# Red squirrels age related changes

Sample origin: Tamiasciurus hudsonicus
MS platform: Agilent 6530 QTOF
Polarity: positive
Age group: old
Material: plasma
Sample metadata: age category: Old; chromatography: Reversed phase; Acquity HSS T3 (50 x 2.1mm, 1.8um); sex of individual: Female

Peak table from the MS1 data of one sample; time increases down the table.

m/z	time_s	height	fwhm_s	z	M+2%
795.596	1516	5.2e3	13	-	-
799.577	1517	6.6e3	6	2	-
802.588	1517	4.1e3	8	-	-
827.570	1517	4.6e3	12	2	-
810.065	1517	2.7e3	6	-	-
406.777	1518	1.2e4	6	2	-
815.616	1518	1.1e4	5	-	-
800.606	1518	9.9e3	6	-	-
780.577	1518	8.3e3	8	1	-
492.345	1518	3.9e3	6	1	-
823.080	1518	2.9e3	8	-	-
819.078	1518	6.8e3	7	1	41
532.376	1518	5.3e3	6	1	-
702.543	1518	4.9e3	6	1	-
339.172	1518	4.6e3	10	1	-
803.077	1518	3.5e3	7	2	-
816.075	1518	3.5e3	6	-	-
732.556	1518	2.7e3	5	1	-
407.772	1518	2.7e3	4	2	-
414.770	1518	2.6e3	8	2	-
716.558	1519	7.7e3	5	1	16
822.083	1519	6.8e3	9	-	-
429.372	1519	5.6e3	7	1	-
816.594	1519	4.6e3	7	-	-
645.309	1520	3.3e3	6	-	-
738.541	1520	3.0e3	5	1	-
771.607	1520	6.6e3	7	-	-
761.591	1520	4.2e3	10	-	-
772.596	1520	3.9e3	7	1	-
437.778	1520	2.6e3	4	-	-
842.598	1521	1.0e4	5	-	-
792.583	1521	7.0e3	6	1	-
182.971	1521	5.5e3	9	-	-
174.958	1521	4.4e3	7	-	-
176.953	1521	2.9e3	8	-	-
820.067	1521	2.9e3	4	-	-
840.586	1521	1.5e4	5	1	-
428.779	1521	3.2e3	5	-	-
826.596	1521	2.8e3	8	-	-
866.543	1521	2.7e3	5	1	-
